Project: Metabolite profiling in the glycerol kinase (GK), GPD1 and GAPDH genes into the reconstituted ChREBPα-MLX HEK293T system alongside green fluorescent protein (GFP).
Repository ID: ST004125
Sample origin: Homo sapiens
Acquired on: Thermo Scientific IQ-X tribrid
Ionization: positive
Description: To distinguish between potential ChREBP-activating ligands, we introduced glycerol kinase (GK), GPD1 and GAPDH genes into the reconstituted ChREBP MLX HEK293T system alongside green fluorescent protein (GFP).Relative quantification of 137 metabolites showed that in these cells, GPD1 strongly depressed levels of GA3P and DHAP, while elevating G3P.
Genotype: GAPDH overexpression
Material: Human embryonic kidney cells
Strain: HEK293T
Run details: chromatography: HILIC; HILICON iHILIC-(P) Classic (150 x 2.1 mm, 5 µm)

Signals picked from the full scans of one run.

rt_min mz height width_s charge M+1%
4.74 160.043 3.6e4 20 - -
4.77 200.128 6.1e5 12 1 10
4.77 219.171 2.2e5 8 - -
4.77 172.097 1.4e5 11 - -
4.77 151.144 1.4e5 8 - -
4.77 111.055 1.3e5 14 - -
4.77 169.097 4.8e4 23 - -
4.77 95.024 4.2e4 11 - -
4.77 413.143 3.9e4 8 - -
4.77 162.022 3.9e4 20 - -
4.77 191.111 3.6e4 18 - -
4.80 201.124 4.2e5 20 1 10
4.80 326.147 2.3e5 11 1 13
4.80 112.053 1.1e5 9 - -
4.80 228.113 4.8e4 18 - -
4.82 228.089 5.8e4 15 - -
4.82 231.171 5.4e4 9 - -
4.82 285.120 5.1e4 12 - -
4.82 138.066 4.0e4 29 - -
4.82 219.088 3.8e4 8 - -
4.85 191.085 5.8e5 9 1 7
4.85 152.071 5.0e5 9 1 10
4.85 280.140 2.9e5 14 1 14
4.85 120.066 1.9e5 30 - -
4.85 168.066 1.6e5 20 - -
4.85 342.170 1.2e5 18 - -
4.85 216.098 9.9e4 8 - -
4.85 207.124 8.3e4 24 - -
4.85 112.087 6.9e4 26 - -
4.85 165.114 5.6e4 21 - -
4.85 151.097 5.2e4 21 - -
4.85 182.191 4.5e4 23 - -
4.85 115.087 4.1e4 23 - -
4.85 601.335 3.8e4 23 - -
4.85 117.066 3.8e4 18 - -
4.87 276.181 7.0e5 8 1 13
4.87 139.050 5.6e5 8 1 6
4.87 123.055 5.3e5 12 - -
4.87 232.118 3.4e5 14 1 11
4.87 180.102 2.9e5 8 - -
4.87 186.113 1.9e5 14 1 8
4.87 258.109 1.7e5 12 - -
4.87 174.113 1.6e5 9 - -
4.87 160.097 1.6e5 8 - -
4.87 176.038 1.3e5 30 - -
4.87 126.066 1.3e5 8 - -
4.87 102.091 1.0e5 11 - -
4.87 150.055 9.1e4 18 - -
4.87 262.129 8.1e4 14 - -
4.87 147.077 7.1e4 32 - -
4.87 310.177 6.1e4 27 - -
4.87 306.077 4.8e4 18 - -
4.87 158.027 4.5e4 23 - -
4.87 82.053 4.1e4 24 - -
4.87 304.133 4.0e4 17 - -
4.87 219.086 3.9e4 8 - -
4.87 236.150 3.5e4 9 - -
4.87 226.144 3.5e4 21 - -
4.90 198.059 6.6e4 9 - -
4.90 196.097 3.4e4 21 - -
4.92 246.124 1.3e5 11 - -
4.92 84.081 9.0e4 11 - -
4.95 194.085 3.4e5 14 - -
4.95 220.118 2.6e5 5 - -
4.95 213.124 2.4e5 14 - -
4.95 129.102 2.2e5 11 - -
4.95 256.097 1.2e5 11 - -
4.95 223.166 1.1e5 8 - -
4.95 322.107 8.8e4 11 - -
4.95 298.115 8.5e4 9 - -
4.95 292.103 7.4e4 26 - -
4.95 222.149 7.3e4 6 - -
4.95 173.092 6.6e4 29 - -
4.95 133.043 6.6e4 8 - -
4.95 274.093 6.5e4 27 - -
4.95 370.235 6.2e4 9 - -
4.95 219.110 5.7e4 11 - -
4.95 156.077 5.0e4 27 - -
4.95 514.313 3.9e4 11 - -
4.95 159.077 3.6e4 23 - -
4.98 350.193 1.1e5 6 - -
4.98 978.320 9.3e4 8 - -
4.98 760.585 8.1e4 8 - -
4.98 117.074 5.5e4 12 - -
5.00 98.071 5.9e5 9 - -
5.00 400.175 4.2e5 6 - -
5.00 84.045 2.6e5 9 - -
5.00 176.140 2.4e5 6 - -
5.00 132.503 8.1e4 9 - -
5.00 131.703 7.9e4 9 - -
5.00 356.186 5.8e4 9 - -
5.00 131.053 5.7e4 11 - -
5.00 183.113 4.9e4 8 - -
5.00 200.184 4.1e4 29 - -
5.03 133.099 6.1e5 8 - -
5.03 118.080 5.7e5 9 - -
5.03 132.110 4.9e5 6 - -
5.03 137.046 3.1e5 11 - -
5.03 307.044 1.3e5 6 - -
5.03 299.044 9.1e4 9 - -
5.03 269.088 8.9e4 8 - -
5.03 193.155 5.3e4 11 - -
5.03 210.080 3.6e4 9 - -
5.03 80.050 3.3e4 11 - -
5.05 243.171 1.3e5 12 - -
5.05 456.417 1.1e5 9 - -
5.08 140.068 3.1e5 6 - -
5.08 156.042 2.6e5 9 - -
5.08 118.075 1.3e5 9 - -
5.08 273.121 1.0e5 8 - -
5.10 209.092 3.0e5 14 - -
5.10 117.749 1.1e5 9 - -
5.10 236.163 1.0e5 6 - -
5.13 288.192 1.7e5 14 - -
5.15 118.093 3.2e5 17 3 26
5.15 204.106 1.9e5 12 - -
5.15 204.144 1.6e5 11 - -
5.18 407.239 6.2e5 6 - -
5.18 130.086 5.7e5 8 - -
5.18 303.192 3.8e5 6 - -
5.18 144.102 2.6e5 8 - -
5.18 100.112 1.7e5 6 - -
5.18 204.894 1.5e5 6 - -
5.18 203.356 1.3e5 9 - -
5.20 104.071 5.3e5 9 - -
5.20 198.088 4.4e5 11 - -
5.20 204.159 1.2e5 6 - -
5.20 214.253 8.9e4 9 - -
5.20 132.085 7.3e4 20 - -
5.20 221.092 6.5e4 8 - -
5.23 358.163 1.1e5 8 - -
5.23 147.113 5.2e4 38 - -
5.26 132.110 4.4e5 11 - -
5.26 131.703 6.8e4 12 - -
5.26 760.584 4.7e4 18 - -
5.28 98.071 4.3e5 18 - -
5.28 80.050 1.1e5 12 - -
5.28 115.075 5.9e4 9 - -
5.31 268.104 3.8e5 21 1 19
5.31 306.060 8.3e4 11 - -
5.31 70.073 8.0e4 9 - -
5.31 164.092 4.3e4 17 - -
5.33 133.099 5.7e5 11 - -
5.33 132.093 2.5e5 11 - -
5.33 87.094 2.3e5 9 - -
5.33 210.080 9.7e4 8 - -
5.33 87.044 8.4e4 9 - -
5.33 132.503 8.3e4 9 - -
5.33 353.193 8.0e4 8 - -
5.33 341.183 8.0e4 15 - -
5.33 200.165 7.6e4 15 - -
5.33 100.051 6.4e4 8 - -
5.33 370.234 6.0e4 14 - -
5.33 87.103 6.0e4 9 - -
5.36 102.055 5.3e5 6 1 9
5.36 86.100 2.2e5 14 - -
5.38 214.091 5.0e5 17 - -
5.38 222.098 3.4e5 12 - -
5.38 300.121 3.3e5 9 - -
5.38 103.087 2.3e5 8 - -
5.38 295.129 1.8e5 8 - -
5.38 85.076 1.8e5 11 - -
5.38 114.091 1.5e5 11 - -
5.38 352.093 8.4e4 18 - -
5.38 217.155 6.8e4 8 - -
5.38 156.077 6.5e4 21 - -
5.38 196.097 6.0e4 8 - -
5.38 514.312 5.4e4 9 - -
5.38 260.186 5.2e4 12 - -
5.38 163.054 4.6e4 12 - -
5.38 294.101 4.2e4 9 - -
5.38 128.082 4.2e4 11 - -
5.38 786.601 3.6e4 14 - -
5.41 204.087 6.6e5 14 1 9
5.41 102.037 5.4e5 9 - -
5.41 192.102 5.2e5 8 - -
5.41 194.085 4.7e5 15 1 9
5.41 151.058 4.3e5 11 - -
5.41 146.027 3.6e5 9 - -
5.41 102.128 2.7e5 26 - -
5.41 186.076 2.4e5 15 - -
5.41 298.097 2.1e5 17 1 13
5.41 169.097 1.9e5 9 - -
5.41 161.092 1.9e5 11 - -
5.41 201.124 1.6e5 14 - -
5.41 87.026 1.5e5 12 - -
5.41 253.130 1.4e5 15 - -
5.41 174.113 1.3e5 8 - -
5.41 204.009 1.2e5 11 - -
5.41 393.189 1.1e5 8 - -
5.41 242.158 9.9e4 12 - -
5.41 189.124 9.6e4 14 - -
5.41 212.107 9.6e4 12 - -
5.41 134.031 9.1e4 9 - -
5.41 371.193 8.5e4 11 - -
5.41 292.133 7.4e4 12 - -
5.41 118.091 7.4e4 9 - -
5.41 120.012 7.3e4 9 - -
5.41 237.124 7.1e4 18 - -
5.41 371.149 6.9e4 8 - -
5.41 366.166 6.9e4 6 - -
5.41 226.181 6.8e4 20 - -
5.41 165.114 6.6e4 11 - -
5.41 310.176 6.5e4 17 - -
5.41 334.082 6.4e4 15 - -
5.41 288.067 6.0e4 9 - -
5.41 74.024 5.2e4 12 - -
5.41 229.097 5.2e4 15 - -
5.41 112.087 4.7e4 26 - -
5.41 274.140 4.6e4 11 - -
5.41 150.544 4.6e4 11 - -
5.41 340.133 4.5e4 11 - -
5.41 208.064 4.1e4 15 - -
5.41 115.087 3.7e4 12 - -
5.41 740.357 3.7e4 11 - -
5.41 258.109 3.4e4 17 - -
5.41 157.134 3.4e4 18 - -
5.43 306.077 4.7e5 11 1 8
5.43 261.145 2.4e5 14 - -
5.43 232.155 2.0e5 9 - -
5.43 80.948 1.5e5 9 - -
5.43 151.055 1.2e5 9 - -
5.43 100.112 1.1e5 20 - -
5.43 194.023 9.7e4 8 - -
5.43 601.335 9.1e4 17 - -
5.43 270.145 7.9e4 21 - -
5.43 188.035 6.9e4 8 - -
5.43 226.144 4.4e4 9 - -
5.43 227.103 3.9e4 23 - -
5.43 188.176 3.8e4 21 - -
5.43 384.055 3.6e4 15 - -
5.43 105.037 3.5e4 11 - -
5.46 338.139 1.2e5 8 - -
5.46 401.251 7.3e4 8 - -
5.46 194.154 6.1e4 23 - -
5.46 150.072 5.5e4 11 - -
5.49 227.043 4.7e5 8 - -
5.49 250.051 4.5e5 20 1 7
5.49 234.077 3.2e5 9 - -
5.49 171.077 2.9e5 11 - -
5.49 119.016 2.1e5 21 - -
5.49 129.066 2.0e5 20 - -
5.49 84.045 1.8e5 15 - -
5.49 244.079 1.8e5 9 - -
5.49 250.082 1.5e5 9 - -
5.49 260.053 1.2e5 12 - -
5.49 96.922 1.1e5 9 - -
5.49 115.070 9.9e4 21 - -
5.49 118.032 9.6e4 9 - -
5.49 120.048 9.2e4 11 - -
5.49 101.071 9.0e4 26 - -
5.49 324.129 8.9e4 9 - -
5.49 195.123 8.6e4 9 - -
5.49 244.130 8.3e4 40 - -
5.49 136.043 8.2e4 21 - -
5.49 132.077 8.2e4 9 - -
5.49 200.184 8.0e4 14 - -
5.49 131.118 7.2e4 14 - -
5.49 173.129 6.6e4 8 - -
5.49 182.081 6.2e4 12 - -
5.49 438.379 5.8e4 11 - -
5.49 138.066 5.7e4 14 - -
5.49 219.142 5.7e4 20 - -
5.49 394.129 5.2e4 6 - -
5.49 100.039 5.0e4 9 - -
5.49 152.070 4.8e4 14 - -
5.49 190.085 4.6e4 9 - -
5.49 732.554 4.6e4 15 - -
5.49 160.043 4.6e4 14 - -
5.49 218.103 4.5e4 14 - -
5.49 290.241 4.4e4 18 - -
5.49 228.233 4.1e4 8 - -
5.49 184.043 3.9e4 6 - -
5.49 313.176 3.7e4 38 - -
5.49 121.084 3.7e4 14 - -
5.49 378.134 3.6e4 8 - -
5.51 266.056 1.2e5 15 - -
5.51 306.149 8.9e4 9 - -
5.51 188.128 8.5e4 18 - -
5.51 231.098 7.0e4 11 - -
5.51 393.177 5.4e4 6 - -
5.51 191.103 4.2e4 23 - -
5.54 255.109 5.3e4 9 - -
5.54 262.111 3.8e4 12 - -
5.59 98.071 4.0e5 9 - -
5.59 175.087 3.0e5 12 1 10
5.59 158.084 2.2e5 11 - -
5.59 157.076 1.9e5 12 - -
5.59 219.077 1.8e5 12 - -
5.59 282.049 1.2e5 9 - -
5.59 158.060 8.1e4 11 - -
5.59 201.066 4.6e4 8 - -
5.59 160.076 4.5e4 11 - -
5.59 191.082 4.5e4 14 - -
5.59 162.055 4.0e4 9 - -
5.59 266.075 3.6e4 8 - -
5.59 455.181 3.5e4 6 - -
5.61 243.038 4.8e5 8 - -
5.61 227.064 3.9e5 8 - -
5.61 312.112 3.8e5 9 1 12
5.61 127.123 2.7e5 9 - -
5.61 174.124 2.5e5 8 - -
5.61 146.060 2.4e5 11 1 8
5.61 227.079 1.8e5 11 1 22
5.61 132.081 1.6e5 12 - -
5.61 206.095 1.6e5 11 - -
5.61 84.081 1.3e5 12 - -
5.61 144.066 1.3e5 44 - -
5.61 265.035 1.1e5 12 - -
5.61 126.055 9.2e4 34 - -
5.61 249.061 7.2e4 14 - -
5.61 409.188 7.1e4 8 - -
5.61 281.009 6.8e4 11 - -
5.61 144.081 6.7e4 11 - -
5.61 409.172 6.6e4 6 - -
5.61 283.033 5.7e4 9 - -
5.61 290.197 5.7e4 9 - -
5.61 118.065 5.0e4 12 - -
5.61 267.059 4.9e4 8 - -
5.61 221.113 4.5e4 14 - -
5.61 149.024 4.3e4 35 - -
5.61 257.114 3.9e4 8 - -
5.61 245.036 3.4e4 8 - -
5.64 221.092 6.8e5 12 - -
5.64 124.087 5.3e5 21 - -
5.64 267.109 3.0e5 9 1 11
5.64 245.077 2.6e5 9 1 11
5.64 163.072 1.4e5 9 - -
5.64 237.087 1.2e5 9 - -
5.64 76.039 1.1e5 9 - -
5.64 413.142 1.0e5 9 - -
5.64 201.087 7.6e4 11 - -
5.64 209.056 7.5e4 9 - -
5.64 275.172 7.4e4 9 - -
5.64 188.063 7.0e4 9 - -
5.64 112.039 6.0e4 9 - -
5.64 293.117 5.5e4 11 - -
5.64 240.123 5.3e4 9 - -
5.64 130.052 3.8e4 9 - -
5.64 203.082 3.6e4 12 - -
5.66 187.072 3.4e5 11 - -
5.66 248.059 5.5e4 20 - -
5.66 331.096 4.9e4 9 - -
5.66 273.091 3.5e4 12 - -
5.66 332.074 3.5e4 26 - -
5.69 223.108 6.6e5 9 1 12
5.69 162.022 1.4e5 22 - -
5.69 295.129 1.0e5 9 1 22
5.69 169.097 1.0e5 11 - -
5.69 273.049 5.9e4 6 - -
5.69 103.050 4.9e4 9 - -
5.69 145.061 4.4e4 11 - -
5.69 276.119 3.9e4 8 - -
5.69 250.086 3.6e4 6 - -
5.69 345.177 3.3e4 15 - -
5.69 235.093 3.3e4 8 - -
5.71 152.057 5.7e5 8 1 4
5.71 285.120 1.8e5 9 - -
5.71 246.109 1.6e5 9 - -
5.71 203.103 1.0e5 34 - -
5.71 134.081 6.8e4 20 - -
5.71 230.114 4.8e4 26 - -
5.71 252.090 3.6e4 6 - -
5.71 244.118 3.5e4 11 - -
5.74 239.106 4.6e5 6 - -
5.74 148.061 1.0e5 14 - -
5.74 153.041 4.0e4 11 - -
5.74 88.039 3.8e4 20 - -
5.77 232.044 4.5e4 19 - -
5.77 230.047 4.1e4 26 - -
5.79 139.050 5.6e5 14 1 7
5.79 188.056 5.3e5 9 1 7
5.79 181.038 1.6e5 16 - -
5.79 556.056 8.9e4 11 - -
5.79 352.054 7.7e4 9 - -
5.79 166.098 6.9e4 20 - -
5.79 160.061 6.2e4 11 - -
5.79 730.004 4.7e4 12 - -
5.79 313.984 4.6e4 12 - -
5.79 97.076 4.3e4 9 - -
5.79 154.086 3.9e4 26 - -
5.82 111.055 4.3e5 9 - -
5.82 192.033 4.1e5 11 1 11
5.82 306.077 3.8e5 15 1 9
5.82 129.102 3.7e5 8 - -
5.82 338.051 3.1e5 11 - -
5.82 304.133 2.7e5 9 1 15
5.82 289.238 2.5e5 8 1 19
5.82 196.097 2.2e5 8 - -
5.82 168.066 2.1e5 34 - -
5.82 229.155 2.1e5 9 - -
5.82 90.091 2.0e5 11 - -
5.82 552.061 1.8e5 8 1 57
5.82 99.055 1.8e5 38 - -
5.82 194.118 1.6e5 41 - -
5.82 208.170 1.5e5 14 - -
5.82 273.080 1.4e5 9 - -
5.82 125.071 1.4e5 32 - -
5.82 336.054 1.3e5 16 - -
5.82 313.131 1.1e5 9 - -
